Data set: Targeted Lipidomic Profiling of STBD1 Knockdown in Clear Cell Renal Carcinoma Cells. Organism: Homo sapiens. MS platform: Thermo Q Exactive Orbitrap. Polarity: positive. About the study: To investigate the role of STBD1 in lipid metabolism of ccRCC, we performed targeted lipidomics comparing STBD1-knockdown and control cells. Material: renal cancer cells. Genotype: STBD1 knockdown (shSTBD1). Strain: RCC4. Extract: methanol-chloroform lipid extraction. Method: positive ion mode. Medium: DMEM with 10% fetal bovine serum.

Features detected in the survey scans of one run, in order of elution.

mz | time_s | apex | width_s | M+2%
798.6816 | 708 | 7.0e4 | 6 | -
892.6799 | 708 | 6.6e4 | 26 | -
552.5728 | 708 | 4.8e4 | 6 | -
1145.7747 | 708 | 4.8e4 | 6 | -
932.6346 | 708 | 3.5e4 | 13 | -
701.4870 | 708 | 2.8e4 | 6 | -
880.6024 | 708 | 2.6e4 | 13 | -
292.2271 | 708 | 2.3e4 | 29 | -
1122.7877 | 710 | 6.5e4 | 6 | -
771.6388 | 710 | 4.9e4 | 8 | -
601.5187 | 710 | 4.7e4 | 18 | -
420.8852 | 710 | 2.7e4 | 18 | -
923.6083 | 710 | 2.2e4 | 8 | -
550.6295 | 711 | 3.4e5 | 8 | -
430.9141 | 711 | 2.9e4 | 18 | -
637.6616 | 713 | 2.0e5 | 6 | -
704.6174 | 713 | 5.5e4 | 6 | -
866.6562 | 713 | 4.1e4 | 19 | -
494.5303 | 713 | 2.8e4 | 6 | -
974.7516 | 715 | 4.9e5 | 8 | 20
996.7334 | 715 | 4.3e5 | 8 | -
651.5544 | 715 | 2.4e5 | 8 | -
650.6440 | 715 | 1.5e5 | 8 | -
634.6142 | 715 | 7.4e4 | 7 | -
656.5959 | 715 | 7.0e4 | 7 | -
698.2556 | 715 | 6.6e4 | 7 | -
890.6627 | 715 | 3.2e4 | 18 | -
731.7144 | 715 | 2.7e4 | 16 | -
576.5720 | 716 | 5.3e5 | 8 | -
594.5823 | 716 | 3.7e5 | 8 | -
602.5880 | 716 | 2.7e5 | 8 | -
900.6513 | 716 | 2.5e5 | 8 | -
948.7352 | 716 | 2.4e5 | 8 | -
970.7176 | 716 | 2.4e5 | 6 | -
620.5983 | 716 | 2.4e5 | 8 | -
748.5850 | 716 | 9.7e4 | 8 | -
578.5876 | 716 | 8.8e4 | 6 | -
624.6286 | 716 | 7.7e4 | 8 | -
670.5468 | 716 | 7.0e4 | 8 | -
1642.3394 | 718 | 6.1e5 | 6 | 62
648.6294 | 718 | 4.8e5 | 6 | -
868.6803 | 718 | 2.4e5 | 13 | 14
890.6231 | 718 | 1.8e5 | 8 | 39
854.7201 | 718 | 1.5e5 | 6 | -
894.6312 | 718 | 1.0e5 | 8 | -
911.8019 | 718 | 1.0e5 | 6 | -
762.6373 | 718 | 8.5e4 | 26 | -
776.8086 | 718 | 5.5e4 | 57 | -
429.4054 | 718 | 2.9e4 | 34 | -
770.5691 | 718 | 2.5e4 | 6 | -
211.1328 | 718 | 2.5e4 | 23 | -
343.2478 | 718 | 2.1e4 | 8 | -
372.3474 | 718 | 2.1e4 | 20 | -
1616.3250 | 720 | 2.9e5 | 6 | -
677.5697 | 720 | 2.7e5 | 6 | -
466.4984 | 720 | 1.3e5 | 6 | -
789.6563 | 720 | 4.1e4 | 6 | -
388.9079 | 720 | 4.1e4 | 57 | -
328.2566 | 720 | 2.9e4 | 69 | -
227.2004 | 720 | 2.8e4 | 65 | -
327.2015 | 720 | 2.4e4 | 49 | -
253.1798 | 720 | 2.2e4 | 25 | -
512.5044 | 720 | 2.1e4 | 29 | -
800.6177 | 721 | 5.5e5 | 13 | 17
822.6273 | 721 | 3.7e5 | 6 | 30
604.6033 | 721 | 3.6e5 | 6 | -
622.6139 | 721 | 2.5e5 | 8 | -
796.5831 | 721 | 1.8e5 | 13 | 15
874.6352 | 721 | 1.3e5 | 6 | 15
864.6066 | 721 | 1.0e5 | 6 | -
818.5640 | 721 | 1.0e5 | 11 | -
704.6673 | 721 | 8.9e4 | 5 | -
744.5912 | 721 | 8.9e4 | 16 | -
844.5805 | 721 | 7.7e4 | 13 | -
1453.2591 | 721 | 6.9e4 | 8 | -
828.7059 | 721 | 6.0e4 | 10 | -
987.7540 | 721 | 5.4e4 | 5 | -
788.6536 | 721 | 4.7e4 | 18 | -
885.7870 | 721 | 4.6e4 | 6 | -
633.5818 | 721 | 4.4e4 | 13 | -
669.6654 | 723 | 2.7e5 | 6 | -
684.5698 | 723 | 1.4e5 | 8 | -
690.6516 | 723 | 9.6e4 | 6 | -
747.7346 | 723 | 4.9e4 | 5 | -
986.7529 | 723 | 4.8e4 | 6 | -
886.5537 | 723 | 3.6e4 | 13 | -
837.6828 | 724 | 4.0e5 | 10 | 14
687.6571 | 724 | 1.3e5 | 7 | -
858.6814 | 724 | 9.1e4 | 8 | -
782.6059 | 724 | 6.4e4 | 29 | -
602.5883 | 726 | 2.5e5 | 7 | -
620.5990 | 726 | 2.1e5 | 7 | -
982.7181 | 726 | 1.3e5 | 7 | -
960.7365 | 726 | 1.2e5 | 8 | -
822.5974 | 726 | 7.8e4 | 16 | -
826.6327 | 726 | 6.5e4 | 15 | 26
808.6226 | 726 | 5.2e4 | 7 | -
905.6708 | 726 | 5.2e4 | 12 | -
658.5548 | 726 | 4.7e4 | 5 | -
627.5340 | 726 | 3.0e4 | 7 | -
